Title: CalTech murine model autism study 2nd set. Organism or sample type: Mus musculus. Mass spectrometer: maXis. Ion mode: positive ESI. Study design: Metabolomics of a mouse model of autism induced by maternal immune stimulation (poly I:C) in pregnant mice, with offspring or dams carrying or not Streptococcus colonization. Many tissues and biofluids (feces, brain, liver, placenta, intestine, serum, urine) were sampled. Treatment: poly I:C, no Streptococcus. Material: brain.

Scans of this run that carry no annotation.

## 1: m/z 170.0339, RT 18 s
83.0528 3; 124.0862 2; 151.0494 10; 152.0235 22; 170.0340 100.

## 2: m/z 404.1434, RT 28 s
123.0561 13; 130.0500 7; 132.1022 10; 136.0617 79; 137.0473 58; 167.0709 6; 198.0368 11; 203.9904 15; 217.0261 6; 243.0379 7; 245.0265 9; 268.0735 9; 268.1050 100; 269.0957 12.

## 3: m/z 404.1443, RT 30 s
136.0625 100; 137.0461 27; 137.0657 11; 268.1042 89; 269.1092 10; 307.0902 6.

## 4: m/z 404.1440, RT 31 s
97.0290 6; 130.0523 4; 136.0622 100; 137.0475 28; 268.1046 92; 268.1603 5; 269.1090 18.

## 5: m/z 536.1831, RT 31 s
136.0623 61; 137.0452 63; 152.0549 7; 188.9245 4; 258.0098 4; 268.1039 100; 269.1087 8; 272.0475 5; 291.0725 7; 327.0931 6; 361.0310 5; 364.0612 5; 400.9623 5; 455.8529 5.

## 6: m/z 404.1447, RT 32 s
97.0282 6; 136.0631 100; 137.0460 28; 138.0707 5; 194.0137 4; 268.1066 88; 269.1075 14.

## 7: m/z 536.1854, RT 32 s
136.0624 65; 137.0472 49; 268.1055 100; 269.0892 15; 270.0835 4; 291.0646 4.

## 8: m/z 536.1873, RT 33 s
136.0632 72; 137.0470 72; 266.8073 5; 268.1052 100; 269.1105 22; 270.0994 6; 349.0531 5.

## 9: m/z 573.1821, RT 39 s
136.0621 67; 137.0465 100; 138.0479 7; 268.1044 68; 269.0905 24.

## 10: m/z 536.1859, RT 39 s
136.0623 74; 137.0461 67; 268.1049 100; 269.0920 16.

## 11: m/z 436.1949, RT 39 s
86.0988 6; 130.0560 7; 132.1080 5; 137.0471 61; 148.0611 100; 158.0482 10; 185.8061 6; 259.0889 6; 269.0919 20; 291.0522 6; 305.1005 62; 306.1135 6; 308.0885 8; 361.0560 6.

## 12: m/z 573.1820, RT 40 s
136.0616 48; 137.0466 100; 268.1046 83; 269.0408 4; 269.0917 28.

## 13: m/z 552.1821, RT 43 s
136.0622 14; 137.0471 5; 152.0575 100; 153.0598 6; 268.1048 21; 284.1005 51; 285.1013 5.

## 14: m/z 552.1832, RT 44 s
136.0628 10; 152.0574 100; 153.0602 6; 224.0430 5; 268.1041 17; 284.1006 43; 285.1029 6.

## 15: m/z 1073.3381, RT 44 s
137.0462 100; 138.0479 7; 268.1050 27; 269.0904 59; 270.0925 4; 536.1838 8; 537.1708 71; 538.1734 20.

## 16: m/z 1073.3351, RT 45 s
137.0468 100; 268.1060 12; 269.0895 62; 270.0904 7; 537.1688 53; 538.1725 14.

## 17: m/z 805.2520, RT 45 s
137.0469 100; 138.0472 11; 268.1023 8; 269.0889 53; 270.0919 6; 537.1713 24; 538.1696 6.

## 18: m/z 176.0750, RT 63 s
84.9583 9; 86.9871 8; 87.0265 29; 116.0326 9; 130.0672 13; 134.0465 6; 134.9992 5; 150.0060 7; 151.9320 9; 159.0485 37; 160.0523 5; 165.0081 11; 167.0189 6; 176.0772 100.

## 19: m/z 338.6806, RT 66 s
100.0731 25; 129.1024 64; 143.1092 14; 145.0987 32; 231.1025 19; 241.1489 20; 256.9189 15; 259.1315 14; 266.0456 14; 276.1528 19; 296.9572 17; 314.9745 19; 337.1071 100; 338.6823 99.

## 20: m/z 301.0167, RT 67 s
97.0562 10; 182.8732 9; 185.0825 39; 186.0919 84; 187.0938 11; 204.0330 13; 221.0584 100; 222.0578 16; 223.0571 69; 224.9234 9; 239.0597 10; 250.8773 10; 293.9760 10; 301.0194 19.

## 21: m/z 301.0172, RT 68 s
102.0295 5; 174.0195 5; 185.0822 15; 186.0946 39; 204.0323 13; 221.0596 100; 222.0561 11; 223.0563 8; 244.0670 4; 273.0606 5; 276.1962 5; 278.7299 6; 299.0753 4; 301.0208 32.

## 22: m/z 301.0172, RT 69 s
169.0622 10; 177.0150 9; 185.0865 15; 186.0897 65; 204.0283 17; 221.0605 100; 222.0599 22; 223.0580 30; 268.7881 7; 288.0348 8; 295.1359 8; 295.9667 8; 297.1531 7; 301.0173 55.

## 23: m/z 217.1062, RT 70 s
114.0577 12; 116.0708 8; 121.0993 11; 123.8523 12; 128.9853 9; 130.0486 46; 148.0661 8; 164.0244 9; 170.1162 8; 191.0370 9; 194.0103 8; 202.1088 11; 211.0057 15; 217.1046 100.

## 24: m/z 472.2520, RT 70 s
86.0600 8; 114.0578 9; 116.0711 6; 129.1035 8; 185.1057 8; 202.0116 7; 220.0467 9; 235.1243 6; 245.0849 6; 285.2027 7; 327.2395 6; 455.9395 7; 460.4099 7; 472.2545 100.

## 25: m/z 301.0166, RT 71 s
159.0801 10; 169.0655 7; 184.0760 9; 185.0866 29; 186.0916 48; 187.0919 11; 204.0301 7; 212.0782 5; 220.0490 9; 221.0603 100; 222.0635 15; 223.0580 33; 230.1307 6; 301.0164 26.

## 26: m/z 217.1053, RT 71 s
84.9595 6; 106.0459 7; 126.0893 8; 130.0522 20; 134.0214 6; 137.0015 7; 148.0604 18; 171.0280 12; 177.0364 6; 190.9652 7; 200.0909 13; 201.1333 6; 202.0045 6; 217.1065 100.

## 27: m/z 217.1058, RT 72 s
84.0510 12; 90.0617 9; 102.0556 17; 110.0695 6; 113.9659 8; 115.0237 7; 127.0437 6; 130.0513 45; 145.0601 6; 146.0544 7; 148.0604 25; 172.1385 6; 211.1185 8; 217.1058 100.

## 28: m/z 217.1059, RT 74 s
90.0509 3; 124.0714 4; 130.0257 4; 130.0512 19; 148.0595 12; 158.0816 3; 174.0547 4; 184.0641 3; 193.0115 6; 199.1462 4; 202.1037 4; 206.9909 5; 211.0146 3; 217.1061 100.

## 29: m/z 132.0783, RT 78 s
86.0951 3; 90.0538 14; 106.0283 7; 115.0578 11; 117.0402 8; 117.0597 7; 120.0116 10; 120.0368 9; 129.0317 13; 132.0802 100.

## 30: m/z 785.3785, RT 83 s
185.0895 9; 216.0971 12; 313.1483 18; 315.1684 10; 343.1654 11; 384.1840 16; 400.1883 10; 512.2526 15; 542.2593 10; 559.2794 11; 627.3101 15; 652.3022 10; 671.3171 15; 785.3774 100.

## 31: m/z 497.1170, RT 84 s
136.0625 100; 177.0344 12; 184.0969 7; 188.0723 7; 293.0985 6; 306.0731 7; 335.0839 6; 348.0738 38; 428.0371 76; 429.0477 8; 437.1519 20; 438.1540 6; 464.1267 9; 497.1172 78.

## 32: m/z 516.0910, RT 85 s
136.0621 100; 137.0547 9; 146.0625 12; 170.0612 10; 188.0706 37; 205.1019 14; 207.1113 10; 241.1497 10; 287.0665 12; 348.0667 10; 416.9043 9; 447.0376 12; 502.0746 16; 516.0923 83.

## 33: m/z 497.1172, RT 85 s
130.0507 10; 136.0627 100; 159.0605 9; 177.0329 23; 184.0963 9; 188.0718 9; 261.1255 10; 293.0989 14; 335.0860 9; 348.0698 47; 428.0365 53; 437.1581 10; 464.1210 14; 497.1158 57.

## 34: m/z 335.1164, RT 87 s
84.0457 24; 87.0430 24; 102.0568 16; 132.1003 23; 146.0291 38; 188.0737 22; 211.0213 22; 219.1415 17; 304.1149 16; 318.1663 17; 320.3957 16; 325.0704 16; 327.1441 16; 335.1190 100.

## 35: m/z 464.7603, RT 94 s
86.0968 18; 129.1015 33; 155.0832 15; 173.1295 100; 201.1288 26; 230.1534 12; 242.1189 15; 416.2527 15; 455.7594 11; 456.2480 11; 461.7368 14; 462.2282 18; 463.2317 18; 464.7599 58.

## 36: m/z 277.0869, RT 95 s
84.0441 22; 86.0939 24; 98.0637 10; 108.0769 10; 115.0446 12; 131.0163 10; 142.0339 46; 146.0259 19; 156.0139 28; 170.0286 18; 174.0763 28; 200.1019 11; 205.0656 19; 277.0843 100.

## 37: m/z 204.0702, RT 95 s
100.0753 9; 112.0729 19; 115.0472 10; 116.0488 14; 139.0115 18; 151.0922 10; 158.0667 27; 169.0421 10; 176.0712 12; 182.1176 12; 186.0560 15; 187.0392 9; 188.0737 29; 204.0691 100.

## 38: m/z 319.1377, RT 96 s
86.0053 5; 120.0767 11; 142.0195 4; 146.9694 4; 151.0782 4; 188.0734 6; 211.1112 4; 215.0468 6; 217.1017 7; 264.1215 4; 274.1107 4; 283.1346 4; 292.1551 4; 319.1363 100.

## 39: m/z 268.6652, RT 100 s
86.9903 18; 87.0449 12; 110.0686 25; 130.0486 14; 143.1219 26; 156.0761 100; 157.0793 16; 171.1152 20; 235.0952 23; 235.1210 17; 251.1088 17; 253.1305 90; 254.1332 26; 267.1289 28.

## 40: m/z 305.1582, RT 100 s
84.0426 24; 110.0725 10; 134.0106 8; 146.0263 9; 169.1027 7; 171.0127 9; 188.0713 13; 223.1183 7; 263.1577 6; 283.1134 12; 290.1174 7; 301.1887 7; 303.1013 6; 305.1590 100.

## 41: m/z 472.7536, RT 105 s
86.0965 18; 110.0739 26; 115.0856 18; 129.1019 26; 130.0495 13; 143.0768 13; 186.0982 14; 207.1268 18; 344.6927 12; 357.2150 18; 401.7201 20; 465.8524 12; 470.3050 18; 472.7556 100.

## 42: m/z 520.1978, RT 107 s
84.0816 16; 86.0952 31; 129.1023 23; 136.0671 17; 162.0221 27; 173.1291 35; 179.0492 46; 195.1048 23; 308.0919 100; 309.0962 23; 502.1937 32; 517.2465 27; 517.2822 46; 518.2274 16.

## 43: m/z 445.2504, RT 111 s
86.0962 75; 127.0891 37; 141.1061 55; 169.0941 25; 186.1262 93; 187.1257 32; 187.1510 29; 214.1213 67; 215.1382 25; 338.6944 100; 339.1980 62; 339.6966 29; 443.2435 30; 445.2445 27.

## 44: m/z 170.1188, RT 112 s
81.0368 10; 83.0892 8; 97.1027 13; 107.0833 9; 111.0814 12; 117.0687 8; 124.1154 7; 125.0961 13; 146.9987 10; 151.1171 10; 154.0818 9; 156.0605 12; 164.9819 11; 170.1161 100.

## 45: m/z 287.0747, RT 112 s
84.0458 5; 129.1067 7; 132.1053 9; 138.0435 6; 139.0080 6; 143.1186 10; 144.0871 5; 157.0552 6; 169.1005 5; 185.0033 5; 266.3331 7; 269.1385 5; 271.0855 7; 287.0739 100.

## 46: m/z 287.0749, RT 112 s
81.0704 8; 98.0611 8; 128.0360 10; 166.0692 8; 203.0426 8; 205.0617 8; 208.0586 10; 210.0346 8; 234.0626 9; 235.1414 8; 236.1149 11; 249.1563 8; 267.0308 15; 287.0731 100.

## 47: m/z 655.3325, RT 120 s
102.0544 16; 110.0726 16; 127.0888 14; 129.1057 29; 156.0117 12; 174.0590 15; 181.1169 12; 184.0996 12; 198.0901 12; 227.1052 13; 482.2823 13; 652.1759 13; 652.9540 14; 655.3374 100.

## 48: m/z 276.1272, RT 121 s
91.0542 14; 95.0850 13; 100.0385 12; 113.0436 11; 116.0117 11; 130.0645 11; 145.0714 16; 207.0524 11; 230.0464 12; 244.1028 15; 252.0262 15; 259.1106 13; 262.1133 13; 276.1306 100.

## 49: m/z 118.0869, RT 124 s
117.0955 11; 118.0310 6; 118.0854 100; 118.1208 7.

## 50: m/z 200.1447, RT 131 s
114.9740 6; 131.9723 7; 143.0774 5; 154.0653 7; 154.1214 11; 154.9426 8; 158.9613 9; 170.0974 11; 171.0353 6; 171.1020 9; 176.0158 6; 178.1172 8; 191.0400 8; 200.1414 100.

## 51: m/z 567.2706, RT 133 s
104.0558 19; 120.0804 12; 129.1050 20; 183.1502 9; 211.1437 13; 221.1297 21; 247.0743 16; 294.1815 9; 318.1215 9; 348.1221 11; 441.2432 9; 564.5714 15; 565.7423 9; 567.2748 100.

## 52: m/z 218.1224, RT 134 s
85.0111 12; 95.0813 10; 114.1246 10; 130.0803 11; 137.0950 9; 142.0830 9; 155.0864 12; 157.0530 13; 165.0096 17; 199.1479 15; 200.1555 12; 201.0889 26; 204.1547 13; 218.1222 100.

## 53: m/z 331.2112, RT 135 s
84.0796 9; 110.0697 8; 130.0552 16; 149.0631 21; 151.0538 9; 170.0303 9; 263.9575 9; 275.9728 10; 277.1052 13; 285.0903 9; 294.0952 9; 301.7905 9; 329.1941 19; 331.2104 100.

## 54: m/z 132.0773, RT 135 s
86.0965 14; 90.0571 26; 90.9484 6; 115.0523 8; 115.1032 9; 118.9222 5; 128.9960 11; 132.0778 100.

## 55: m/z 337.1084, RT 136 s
144.0932 12; 170.0567 13; 178.0063 11; 185.1020 12; 199.0963 14; 200.0551 13; 203.0558 18; 215.0835 11; 240.1317 14; 241.0780 13; 321.1572 12; 335.1642 16; 335.2282 19; 337.1093 100.

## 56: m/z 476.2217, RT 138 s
86.0975 15; 143.1198 15; 145.0617 9; 156.1086 9; 201.1249 10; 243.7947 10; 244.1679 10; 339.1777 9; 345.1876 13; 362.1638 11; 395.7049 11; 469.2259 9; 474.2345 14; 476.2219 100.

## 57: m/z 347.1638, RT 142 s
87.0424 5; 97.0100 6; 116.0225 6; 137.0973 6; 154.1214 9; 169.0692 4; 189.0286 5; 195.0846 7; 198.1515 5; 212.1143 11; 213.1118 5; 214.0913 6; 244.1365 19; 347.1650 100.

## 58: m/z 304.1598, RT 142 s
109.0983 9; 120.0129 9; 135.1240 14; 136.0624 8; 168.1393 7; 180.0238 9; 184.0787 8; 195.0819 9; 202.0477 9; 202.9665 12; 206.0320 10; 244.9971 13; 258.1593 13; 304.1562 100.

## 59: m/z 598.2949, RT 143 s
86.0962 42; 120.0770 15; 174.0607 16; 201.1357 14; 250.1362 16; 325.0873 16; 357.1635 18; 418.7216 15; 495.7299 16; 504.2386 29; 517.1945 14; 553.7781 18; 560.7905 32; 598.2886 100.

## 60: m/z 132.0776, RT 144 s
86.0949 25; 90.0442 9; 99.0201 9; 109.0493 10; 113.9658 9; 118.0375 11; 132.0784 100.

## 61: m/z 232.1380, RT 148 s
109.1031 8; 116.0523 6; 121.1024 10; 128.1423 15; 143.9548 6; 176.1053 6; 186.0770 8; 186.1287 7; 196.1082 7; 202.9304 6; 208.9748 6; 213.1917 7; 215.1103 16; 232.1371 100.

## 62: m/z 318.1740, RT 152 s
123.0802 6; 135.1192 5; 159.1168 4; 163.1151 5; 179.0889 4; 182.1486 4; 214.1809 14; 223.1116 4; 231.1345 4; 240.1435 11; 258.1215 5; 258.1528 9; 286.1456 14; 318.1746 100.

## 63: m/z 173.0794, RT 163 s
128.0626 14; 130.9971 8; 139.0727 4; 145.0647 11; 149.9451 30; 150.0133 26; 173.0788 100.

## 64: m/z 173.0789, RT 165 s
83.0191 11; 113.0035 16; 131.9234 12; 137.0287 5; 140.0392 13; 150.0135 20; 155.0526 14; 159.0758 14; 168.0286 13; 173.0800 100.

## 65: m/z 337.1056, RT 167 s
91.0529 19; 113.0569 15; 133.0769 12; 136.0741 12; 163.1141 18; 206.1064 15; 230.0043 14; 233.1958 13; 266.8497 13; 286.9713 14; 305.0253 12; 318.2151 25; 335.2104 22; 337.1046 100.

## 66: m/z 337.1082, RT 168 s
95.0849 9; 102.0604 9; 117.0664 13; 157.9830 10; 161.1320 9; 163.1489 11; 201.1683 9; 203.0711 12; 207.0397 9; 290.8819 9; 335.1070 9; 335.1710 10; 335.2304 23; 337.1098 100.

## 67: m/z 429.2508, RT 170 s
163.0433 12; 163.1150 8; 191.1062 17; 209.1198 74; 237.1132 100; 238.1195 6; 265.1776 9; 293.1764 36; 294.1795 11; 347.1070 7; 355.1664 9; 377.2048 6; 411.2377 54; 427.2155 9.

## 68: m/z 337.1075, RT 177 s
131.0831 9; 138.0199 17; 149.0511 12; 174.9989 10; 175.1453 12; 234.1469 9; 247.9956 11; 251.2461 18; 263.1650 10; 267.0334 10; 301.2124 11; 314.0102 14; 335.2240 24; 337.1067 100.

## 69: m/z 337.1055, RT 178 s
137.0459 10; 143.0038 11; 179.1082 9; 183.0984 9; 199.9920 12; 239.0765 11; 277.1967 12; 301.2342 12; 309.1241 16; 315.1401 12; 320.6813 11; 331.1429 12; 335.2095 18; 337.1024 100.

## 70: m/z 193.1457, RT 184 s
82.0640 65; 83.0719 60; 86.0597 38; 106.1433 54; 118.0004 38; 123.9615 42; 133.0443 100; 135.0445 58; 138.1282 77; 146.1574 44; 157.0050 56; 164.9615 56; 165.0771 50; 168.9420 50.

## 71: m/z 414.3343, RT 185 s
84.0795 12; 119.0855 10; 128.0642 8; 129.1033 14; 130.0856 16; 135.0828 11; 147.1130 15; 165.0535 15; 169.0970 8; 209.1099 10; 221.1194 13; 357.2545 8; 412.3087 18; 414.3316 100.

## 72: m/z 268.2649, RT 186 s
86.0472 8; 111.0806 6; 131.0043 9; 137.0518 8; 141.1407 9; 157.0663 6; 161.1247 8; 174.1032 8; 175.9707 11; 204.9620 6; 214.0262 8; 245.1297 6; 251.1983 7; 268.2658 100.

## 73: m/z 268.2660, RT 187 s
100.0748 11; 105.0261 8; 108.0916 6; 185.9427 7; 202.9826 7; 207.0011 7; 209.1216 8; 249.0373 6; 254.1017 7; 257.1729 7; 265.1016 8; 266.1471 8; 266.1701 6; 268.2639 100.

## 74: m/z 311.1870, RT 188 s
86.9869 17; 93.8696 18; 147.1215 17; 166.0637 19; 181.1191 18; 209.1160 100; 237.1135 88; 239.0289 23; 255.1287 37; 256.1286 21; 265.1799 17; 279.1708 25; 309.1355 43; 309.2029 29.

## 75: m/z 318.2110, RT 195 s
114.0408 7; 119.0876 7; 174.0053 7; 196.1981 11; 213.0782 6; 223.0495 10; 228.1695 9; 239.0760 7; 254.1915 7; 256.2698 18; 300.1970 100; 316.1191 7; 316.2882 28; 316.3238 14.

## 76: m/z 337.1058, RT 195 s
117.0640 7; 130.0625 8; 133.0659 10; 157.8268 10; 215.1908 8; 218.9747 7; 231.1470 11; 247.1721 11; 292.0354 8; 317.1913 8; 327.0498 10; 335.1494 15; 335.2230 25; 337.1102 100.

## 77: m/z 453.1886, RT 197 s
84.0832 4; 129.0974 3; 137.0458 3; 175.0853 5; 261.0254 3; 307.1556 3; 312.1232 3; 314.6924 4; 325.9869 3; 409.1686 8; 410.1839 4; 431.2875 3; 451.3566 6; 453.1853 100.

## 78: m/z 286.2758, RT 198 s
106.0885 17; 135.0806 15; 208.9681 20; 209.0154 15; 214.9940 15; 229.0888 33; 250.9686 19; 251.0474 27; 256.9645 18; 268.2672 81; 269.2769 29; 270.2845 52; 271.1754 15; 286.2727 100.

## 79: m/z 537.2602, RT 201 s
119.0864 100; 120.0891 16; 121.0903 5; 123.0568 98; 124.0620 4; 133.0656 6; 135.0816 28; 184.0722 4; 281.1425 14; 282.1384 4; 295.1170 4; 415.2123 79; 416.2143 13; 537.2561 4.

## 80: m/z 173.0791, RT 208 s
81.0730 11; 136.0389 15; 149.9425 6; 150.0146 8; 151.9375 7; 173.0797 100.

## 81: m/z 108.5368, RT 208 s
87.0047 46; 96.0122 100; 98.9874 35; 99.0171 44.

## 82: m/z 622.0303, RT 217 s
212.9192 3; 239.1126 3; 263.9515 3; 290.0072 3; 290.9205 5; 310.1808 3; 331.9511 4; 335.0699 3; 361.2751 26; 362.2793 5; 455.9978 3; 475.9901 3; 540.0135 4; 622.0283 100.

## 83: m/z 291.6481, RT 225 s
122.0612 47; 135.1043 31; 172.9541 30; 184.0750 100; 198.9365 31; 198.9755 51; 199.9829 48; 210.9695 32; 240.0763 54; 240.1051 89; 248.1480 35; 254.9940 38; 261.2013 42; 265.1933 35.

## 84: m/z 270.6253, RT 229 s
104.1073 20; 118.9238 28; 131.0720 15; 136.9299 26; 154.9436 19; 172.9539 100; 174.9501 18; 191.9718 20; 217.1953 17; 228.9771 45; 242.1568 26; 244.1930 21; 246.9973 15; 269.1168 16.

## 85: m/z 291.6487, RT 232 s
79.0420 24; 91.0509 23; 104.1062 29; 112.9914 30; 133.0355 20; 149.0072 20; 167.0255 45; 180.9561 20; 184.0743 100; 198.9708 26; 216.9801 45; 240.0999 35; 253.1008 20; 283.1544 20.

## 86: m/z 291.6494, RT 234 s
85.1046 47; 86.1000 44; 136.9295 66; 149.0081 47; 158.0398 46; 181.0404 53; 181.1056 53; 184.0752 100; 198.9636 41; 211.9810 43; 213.0212 39; 221.1136 84; 240.1031 69; 242.0204 49.

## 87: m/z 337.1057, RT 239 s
114.0557 10; 150.0631 12; 181.0269 9; 184.0191 8; 185.1389 8; 213.9807 11; 225.0251 8; 231.0143 8; 247.1007 8; 248.0172 9; 259.0069 9; 295.2216 8; 335.0249 10; 337.1085 100.

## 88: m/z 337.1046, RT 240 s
105.0285 11; 140.1412 9; 184.0752 12; 193.0003 20; 207.1068 8; 225.1312 9; 242.1062 9; 251.7559 10; 262.0109 9; 286.0546 10; 335.1092 8; 335.1704 9; 335.2449 14; 337.1086 100.

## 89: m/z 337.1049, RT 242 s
81.0665 7; 118.9240 12; 135.0890 8; 141.0915 7; 149.1277 7; 161.1020 9; 193.0853 11; 195.0730 8; 271.2061 7; 291.1910 7; 293.1591 10; 296.8990 8; 335.2709 9; 337.1057 100.

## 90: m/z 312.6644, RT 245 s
112.9916 22; 118.9211 14; 158.0452 11; 162.9467 16; 167.0262 16; 184.0755 60; 198.9683 15; 221.2274 15; 267.8714 18; 268.1402 12; 277.1575 100; 281.0876 12; 286.1616 56; 296.6746 13.

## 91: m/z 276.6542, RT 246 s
104.1082 83; 136.9303 40; 167.0476 84; 172.9249 43; 179.9316 41; 184.0777 84; 210.9655 41; 216.9759 94; 222.0326 70; 240.1040 100; 256.0092 97; 267.8555 41; 273.0075 48; 274.0185 41.
